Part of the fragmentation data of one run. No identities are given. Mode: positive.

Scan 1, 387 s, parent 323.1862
strong (>30%): 323.1859
medium (5-30%): 119.0550
weak (<5%): 67.0157 81.0346 93.0350 95.0507 105.0377 107.0536 109.0690 112.9589 121.0718 123.0883 125.0674 133.0720 135.0879 145.0735 147.0893 149.1053 155.0562 157.0748 159.0930 161.0700 161.1081 161.9593 165.9911 171.0908 173.1043 176.9981 180.0787 185.1142 189.0793 199.1274 215.1227 221.0259 262.1070 267.1926

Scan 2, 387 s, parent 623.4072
strong (>30%): 323.1866
medium (5-30%): 324.1899 341.1981
weak (<5%): 325.1956 342.2013

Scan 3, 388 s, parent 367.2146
strong (>30%): 323.1863 324.1897 367.2146
medium (5-30%): 105.0374 119.0547 133.0729 145.0747 147.0902 157.0748 159.0914 325.1941 341.1978 342.2014
weak (<5%): 81.0341 91.0197 95.0521 107.0530 121.0706 131.0569 143.0582 169.0779 171.0912 173.1097 183.0940 185.1096 187.1253 215.1235 283.1913 307.1910 309.1185 343.2041

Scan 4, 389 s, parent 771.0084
strong (>30%): 283.1919 479.2948 620.3986 620.9001 621.4018
medium (5-30%): 81.0339 149.1063 215.1237 284.1954 301.2032 307.1092 357.1644 375.1758 436.2567 445.2630 445.7654 470.2894 470.7906 471.2911 472.3031 479.7972 480.2985 488.3009 488.8028 571.3085 577.3192 589.3187 621.9029 622.4026 639.3729 640.3779 657.3845
weak (<5%): 184.0512 295.1510 411.2334 489.3032

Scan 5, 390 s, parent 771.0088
strong (>30%): 184.0509 215.1240 283.1915 479.2958 479.7985 620.3980 620.9008 621.4015
medium (5-30%): 81.0341 135.0884 301.2014 307.1114 323.1882 357.1630 375.1754 411.2324 445.2645 445.7671 468.3392 469.3238 470.2877 470.7938 471.3102 472.3054 472.8065 480.2987 481.3080 488.3006 488.8015 577.3183 589.3188 621.9008 622.4094 639.3744 640.3762 657.3865

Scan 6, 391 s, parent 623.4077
strong (>30%): 323.1866
medium (5-30%): 324.1901 325.1999 341.1981 540.0033
weak (<5%): 342.2015 477.9852 558.0141

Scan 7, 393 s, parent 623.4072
strong (>30%): 323.1865 540.0039
medium (5-30%): 324.1897 325.2006 341.1977 393.9631 475.9875 477.9849 558.0147
weak (<5%): 327.2185 331.9409 342.2008 413.9699 415.9663 455.9809 541.0066

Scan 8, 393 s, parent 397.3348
strong (>30%): 115.0559
medium (5-30%): 70.0264 141.0374
weak (<5%): 97.0431 113.0387 116.0587 334.3014 361.3120 379.3223

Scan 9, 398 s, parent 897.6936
strong (>30%): 317.2926
medium (5-30%): 75.0068 93.0205 318.2962 395.3069
weak (<5%): 299.2809 391.2745 450.3489 471.3234

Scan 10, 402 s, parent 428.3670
strong (>30%): 84.9932 428.3672
medium (5-30%): 144.0749 267.2525 369.2905
weak (<5%): 85.9967 370.2950

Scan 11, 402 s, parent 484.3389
strong (>30%): 360.3143 484.3391
medium (5-30%): 146.9822 361.3175 409.2914 410.2972 440.2818
weak (<5%): 136.0458 150.0630 178.0971 206.1323 220.1484 338.3318 339.3356 362.3233 411.2987 412.2983 419.3194 419.8209 441.2824 458.2936 481.3308 481.8332 482.3305

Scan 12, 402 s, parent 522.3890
strong (>30%): 104.0747 124.9706 184.0509 240.0822 522.3887
medium (5-30%): 86.0614 166.0385 181.0036 185.0550 483.3402
weak (<5%): 105.0781 224.0855 241.0868

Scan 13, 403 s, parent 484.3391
strong (>30%): 360.3139 484.3389
medium (5-30%): 146.9821 361.3172 409.2913 410.2965
weak (<5%): 136.0459 145.9747 150.0632 178.0974 206.1316 220.1480 338.3322 411.2974 419.3174 440.2809 441.2822 458.2932 481.3304 481.8304 482.3330

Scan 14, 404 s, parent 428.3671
strong (>30%): 84.9930 428.3669
medium (5-30%): 144.0750 369.2913
weak (<5%): 85.9968 267.2517 370.2944

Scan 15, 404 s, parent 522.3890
strong (>30%): 104.0746 184.0511 240.0821 522.3884
medium (5-30%): 86.0613 105.0785 124.9703 166.0387 181.0030 483.3397
weak (<5%): 185.0543 224.0868 519.2604

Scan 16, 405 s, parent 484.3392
strong (>30%): 360.3137 484.3385
medium (5-30%): 136.0443 146.9826 361.3160 409.2903 410.2983
weak (<5%): 104.0749 145.9713 150.0628 178.0977 184.0510 206.1313 220.1484 276.2134 411.3005 422.2991 425.2552 481.2899 481.3264 481.3693 482.3202 482.3633

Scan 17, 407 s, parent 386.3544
strong (>30%): 294.3022 340.3471
medium (5-30%): 84.0452 98.0630 295.3076 308.3187 309.3213 341.3506
weak (<5%): 386.3561

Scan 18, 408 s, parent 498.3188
strong (>30%): 438.2953 498.3181
medium (5-30%): 439.2983 440.2973

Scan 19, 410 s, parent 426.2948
strong (>30%): 426.2944
medium (5-30%): 138.0250 346.2979 362.2928
weak (<5%): 84.9929 94.9998 95.0522 98.9503 121.0710 123.0369 130.0004 139.0325 139.9883 145.0746 152.0445 157.0758 159.0927 166.0587 194.0966 208.1113 222.1294 236.1427 250.1626 264.1790 278.1941 292.2098 306.2244 320.2421 334.2625 347.2976 363.2977 367.1769 367.2168 369.2905 411.2737 412.2760

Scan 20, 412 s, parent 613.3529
strong (>30%): 105.0372 119.0556 121.0712 131.0563 133.0730 143.0574 145.0743 149.0707 157.0755 159.0928 163.0877 169.0779 171.0938 173.1089 181.0783 183.0938 195.0944 196.1025 197.1119 199.0903 207.0967 208.1032 209.1120 211.1278 221.1128 223.1289 225.1458 235.1292 237.1457 247.1298 263.1264 275.1659 285.1474 319.1940 323.1862 553.3310

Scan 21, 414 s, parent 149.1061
strong (>30%): 91.0200 93.0366 105.0366
medium (5-30%): 77.0013 78.0058 79.0189 80.0226 81.0335 92.0251 95.0158 103.0230 104.0301 105.0116 106.0422 107.0540 115.0237 117.0393 118.0422 119.0552 121.0734 132.0635 149.1061
weak (<5%): 65.0009 108.0573 116.0258 119.0291 122.0760 130.0504 131.0550 145.0794

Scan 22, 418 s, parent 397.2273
strong (>30%): 337.2029 397.2269
medium (5-30%): 93.0363 105.0384 107.0538 117.0392 119.0547 121.0701 123.0868 131.0581 133.0725 145.0739 146.0777 147.0898 149.1080 157.0755 159.0918 160.0948 171.0936 173.1087 174.1113 179.0830 185.1100 187.1272 191.0847 193.1044 199.1264 227.1612 255.1940 338.2047
weak (<5%): 109.0696 142.0513 143.0582 184.0505 213.1425 228.1631

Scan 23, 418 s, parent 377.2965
strong (>30%): 179.1202 377.2958
medium (5-30%): 109.0333 123.0505 180.1238 321.2300
weak (<5%): 359.2839

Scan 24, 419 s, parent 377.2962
strong (>30%): 123.0507 179.1196 321.2312 377.2961
medium (5-30%): 109.0328 121.0717 124.0548 137.0672 303.2191 322.2343 359.2837
weak (<5%): 93.0362 95.0523 97.0678 107.0531 109.0687 111.0484 119.0551 133.0723 135.0525 135.0885 137.1051 145.0739 147.0907 159.0908 161.1077 165.1032 173.1092 180.1231 261.2062 331.2893 335.2465 346.3112 360.2875

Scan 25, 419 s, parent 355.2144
strong (>30%): 355.2140
medium (5-30%): 310.3338
weak (<5%): 81.0348 95.0515 105.0361 116.9529 131.0569 135.0907 145.0383 157.0710 159.0954 161.0707 165.1034 169.0819 180.0655 181.0804 197.0709 211.1243 231.0113 253.0645 261.0964 284.2827 326.3291 341.1630 353.1990

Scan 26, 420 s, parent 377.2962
strong (>30%): 123.0508 179.1200 321.2299 377.2960
medium (5-30%): 95.0525 107.0535 109.0332 109.0695 119.0549 121.0715 124.0548 135.0533 137.0681 303.2187 322.2340 359.2855
weak (<5%): 93.0349 105.0381 111.0482 133.0721 135.0892 147.0895 149.0708 161.1076 180.1246 261.2057 335.2466

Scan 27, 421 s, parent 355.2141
strong (>30%): 355.2143
weak (<5%): 90.9402 107.0537 119.0568 121.0348 131.0561 145.0717 148.0607 157.0729 158.0829 162.9854 163.1238 165.0674 169.0764 175.9902 183.0928 184.0959 185.1071 201.1403 210.1329 239.1204 253.1034 275.1658 284.2782 285.2852 307.3115 326.3284 353.2044

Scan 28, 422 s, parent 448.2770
strong (>30%): 156.0532 202.0630 287.1849 448.2767
medium (5-30%): 134.0683 203.0671 288.1887
weak (<5%): 95.0499 104.0728 126.0279 132.0749 149.1048 157.0545 184.0523 338.3340 430.2628 445.2265 445.2847

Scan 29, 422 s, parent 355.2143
strong (>30%): 355.2144
weak (<5%): 98.9413 105.0344 107.0500 109.0697 117.0407 119.0536 121.0716 131.0576 133.0732 135.0888 143.0587 145.0754 151.0392 159.0920 169.0754 173.0713 175.1234 177.0551 181.0763 183.0910 184.1030 186.9846 189.0722 197.1140 198.1216 207.0949 209.0968 216.0770 250.1636 263.1273 284.2805 311.1709 329.1866 353.1612 353.1985

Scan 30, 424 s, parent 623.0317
strong (>30%): 477.9857 540.0042 623.0318
medium (5-30%): 331.9443 351.9506 393.9628 413.9699 415.9661 455.9822 457.9793 475.9893 541.0081 558.0140
weak (<5%): 289.9289 353.9441 478.9800

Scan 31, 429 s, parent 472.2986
strong (>30%): 412.2750 472.2984
medium (5-30%): 315.2178 413.2791
weak (<5%): 184.0526 312.2870 369.3467 375.2433 469.4362

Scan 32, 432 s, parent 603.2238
strong (>30%): 498.2015 499.2085 500.2123 527.2051 603.2225
medium (5-30%): 472.2206 482.2044 483.2136 484.1893 488.2168 497.1935 501.2176 516.2117 520.2096 526.1959 528.2073 529.1888 530.1888 543.2015 544.2060 545.2127
weak (<5%): 159.0902 444.2239 471.2130 483.1803 485.1874 489.2208 521.2098 525.1860 548.2043 601.3915

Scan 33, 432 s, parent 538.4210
strong (>30%): 104.0750 184.0509 538.4204
medium (5-30%): 86.0612 105.0778 124.9704
weak (<5%): 185.0547

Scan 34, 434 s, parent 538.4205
strong (>30%): 104.0744 184.0511 538.4202
medium (5-30%): 86.0617 105.0775 124.9707
weak (<5%): 185.0543

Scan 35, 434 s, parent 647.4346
strong (>30%): 343.1836 361.1955
medium (5-30%): 264.2527 280.2497 344.1871 362.1984 502.4932 503.4979 520.5067 521.5089 522.5206 644.4387 645.4466
weak (<5%): 265.2560 519.4975

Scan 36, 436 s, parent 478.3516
strong (>30%): 184.0417
medium (5-30%): 109.0699 109.9961 131.0571 165.0667 166.0293 166.0701 177.0684 185.0444 186.0371 191.0832 205.1022 343.1844
weak (<5%): 81.0364 95.0508 97.0691 123.0872 135.0904 145.0762 147.0910 163.0827 163.1246 203.0878 210.1173 231.1208 436.2482 475.3065 476.3148 476.3637 476.4089

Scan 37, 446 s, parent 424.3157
strong (>30%): 424.3152
medium (5-30%): 136.0455 360.3140
weak (<5%): 109.0183 137.0528 150.0625 178.0972 206.1315 220.1480 248.1808 276.2148 290.2312 346.2970 361.3166 409.2907 410.2958

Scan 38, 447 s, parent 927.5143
strong (>30%): 927.5142
medium (5-30%): 184.0493 424.3148 499.3568 500.3620 651.3023 925.5604
weak (<5%): 325.2030 326.2041 338.3372 419.2451 425.3174 426.3359 451.2578 458.8278 472.3451 486.2935 501.3696 510.3754 520.2189 523.3347 524.3289 525.2516 525.3570 526.3451 527.3164 529.3785 609.4035 652.2988 659.3726 679.3342 680.3312 765.4553 790.5825 908.6849 924.5463

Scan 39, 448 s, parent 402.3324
strong (>30%): 338.3310
medium (5-30%): 108.0161 339.3344

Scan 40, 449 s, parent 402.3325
strong (>30%): 338.3310
medium (5-30%): 108.0159 339.3341

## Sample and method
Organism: Lobophytum sp.
Mass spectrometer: maXis
Material: soft coral extract
Dataset: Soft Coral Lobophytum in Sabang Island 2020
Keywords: Soft Coral, Diterpene, Cembranoids
Accession: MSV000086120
